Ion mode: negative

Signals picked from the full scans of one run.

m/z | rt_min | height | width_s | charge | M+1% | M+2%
661.251 | 6.16 | 1.1e1 | 4 | - | - | -
617.303 | 6.16 | 6.1e0 | 5 | - | - | -
677.128 | 6.17 | 1.7e1 | 6 | - | - | -
112.981 | 6.17 | 4.1e0 | 4 | - | - | -
100.930 | 6.18 | 1.3e1 | 5 | - | - | -
571.264 | 6.18 | 1.1e1 | 5 | - | - | -
174.878 | 6.18 | 8.3e0 | 7 | - | - | -
611.144 | 6.18 | 5.7e0 | 3 | - | - | -
172.829 | 6.19 | 1.4e1 | 6 | - | - | -
162.983 | 6.20 | 9.8e0 | 4 | - | - | -
168.840 | 6.21 | 2.1e1 | 5 | - | - | -
170.831 | 6.21 | 2.0e1 | 5 | - | - | -
141.865 | 6.21 | 6.0e0 | 11 | - | - | -
118.995 | 6.22 | 7.0e0 | 5 | - | - | -
607.358 | 6.22 | 1.4e1 | 3 | - | - | -
551.162 | 6.22 | 1.3e1 | 3 | - | - | -
117.927 | 6.22 | 1.0e1 | 6 | - | - | -
521.339 | 6.23 | 2.2e1 | 3 | - | - | -
134.988 | 6.23 | 1.1e1 | 12 | - | - | -
102.951 | 6.24 | 1.9e1 | 3 | - | - | -
123.898 | 6.24 | 7.7e0 | 5 | - | - | -
576.274 | 6.24 | 7.1e0 | 4 | - | - | -
592.171 | 6.25 | 4.1e1 | 4 | - | - | -
160.843 | 6.25 | 1.1e1 | 5 | - | - | -
162.988 | 6.26 | 7.1e0 | 4 | - | - | -
122.886 | 6.28 | 5.1e0 | 4 | - | - | -
520.319 | 6.29 | 3.5e1 | 5 | - | - | -
190.921 | 6.29 | 9.1e0 | 4 | - | - | -
134.867 | 6.29 | 8.1e0 | 7 | - | - | -
571.280 | 6.29 | 6.1e0 | 4 | - | - | -
103.920 | 6.30 | 1.8e1 | 5 | - | - | -
182.853 | 6.30 | 6.1e0 | 5 | - | - | -
659.281 | 6.32 | 1.7e1 | 5 | - | - | -
601.308 | 6.32 | 5.1e0 | 4 | - | - | -
125.875 | 6.33 | 2.4e1 | 4 | - | - | -
501.295 | 6.33 | 1.1e1 | 3 | - | - | -
112.986 | 6.33 | 5.7e0 | 7 | - | - | -
159.866 | 6.33 | 9.1e0 | 9 | - | - | -
707.254 | 6.33 | 6.5e0 | 5 | - | - | -
492.093 | 6.34 | 3.1e1 | 3 | - | - | -
523.350 | 6.34 | 8.1e0 | 4 | - | - | -
229.027 | 6.34 | 4.1e0 | 4 | - | - | -
639.139 | 6.34 | 4.1e0 | 3 | - | - | -
179.105 | 6.35 | 3.5e1 | 3 | - | - | -
469.164 | 6.35 | 1.8e1 | 11 | - | - | -
135.117 | 6.35 | 1.6e1 | 8 | - | - | -
139.107 | 6.35 | 7.1e0 | 5 | - | - | -
592.155 | 6.37 | 3.2e1 | 6 | - | - | -
595.113 | 6.37 | 2.1e1 | 3 | - | - | -
677.143 | 6.37 | 1.7e1 | 7 | - | - | -
757.058 | 6.37 | 1.1e1 | 3 | - | - | -
100.934 | 6.37 | 1.1e1 | 3 | - | - | -
134.892 | 6.37 | 7.2e0 | 4 | - | - | -
179.109 | 6.38 | 3.8e1 | 8 | - | - | -
675.257 | 6.38 | 2.1e1 | 6 | - | - | -
160.839 | 6.38 | 1.2e1 | 7 | - | - | -
127.873 | 6.38 | 1.1e1 | 7 | - | - | -
676.247 | 6.38 | 1.0e1 | 6 | - | - | -
612.127 | 6.38 | 1.3e1 | 6 | - | - | -
134.868 | 6.38 | 1.1e1 | 5 | - | - | -
610.064 | 6.38 | 7.7e0 | 3 | - | - | -
640.101 | 6.39 | 4.4e1 | 6 | - | - | -
180.856 | 6.39 | 1.1e1 | 5 | - | - | -
618.251 | 6.40 | 1.4e1 | 7 | - | - | -
134.988 | 6.40 | 1.1e1 | 5 | - | - | -
543.303 | 6.40 | 6.1e0 | 6 | - | - | -
642.110 | 6.41 | 1.0e1 | 6 | - | - | -
428.011 | 6.41 | 5.1e0 | 6 | - | - | -
164.837 | 6.41 | 4.1e0 | 4 | - | - | -
605.335 | 6.42 | 1.5e1 | 6 | - | - | -
117.928 | 6.42 | 1.1e1 | 15 | - | - | -
160.844 | 6.43 | 1.4e1 | 7 | - | - | -
563.333 | 6.43 | 1.0e1 | 3 | - | - | -
115.005 | 6.43 | 7.1e0 | 5 | - | - | -
306.070 | 6.43 | 4.1e0 | 3 | - | - | -
174.826 | 6.44 | 1.4e1 | 6 | - | - | -
178.977 | 6.44 | 1.0e1 | 8 | - | - | -
127.868 | 6.48 | 1.5e1 | 8 | - | - | -
134.985 | 6.48 | 9.1e0 | 7 | - | - | -
195.857 | 6.49 | 5.1e0 | 5 | - | - | -
102.947 | 6.49 | 2.6e1 | 5 | - | - | -
162.985 | 6.49 | 1.0e1 | 9 | - | - | -
207.840 | 6.50 | 7.8e0 | 11 | - | - | -
115.920 | 6.51 | 1.7e1 | 5 | - | - | -
605.344 | 6.52 | 1.7e1 | 5 | - | - | -
206.973 | 6.52 | 1.6e1 | 8 | - | - | -
103.920 | 6.53 | 1.1e1 | 5 | - | - | -
163.868 | 6.53 | 5.7e0 | 3 | - | - | -
118.994 | 6.54 | 6.1e0 | 13 | - | - | -
678.127 | 6.55 | 6.1e0 | 4 | - | - | -
501.288 | 6.55 | 5.1e0 | 4 | - | - | -
125.872 | 6.56 | 2.3e1 | 6 | - | - | -
132.868 | 6.56 | 5.9e0 | 8 | - | - | -
603.324 | 6.57 | 2.5e1 | 9 | - | - | -
102.949 | 6.57 | 2.3e1 | 9 | - | - | -
561.317 | 6.58 | 1.6e1 | 5 | - | - | -
471.181 | 6.59 | 3.0e1 | 10 | - | - | -
134.982 | 6.59 | 1.1e1 | 4 | - | - | -
492.120 | 6.59 | 9.1e0 | 6 | - | - | -
170.834 | 6.60 | 2.2e1 | 4 | - | - | -
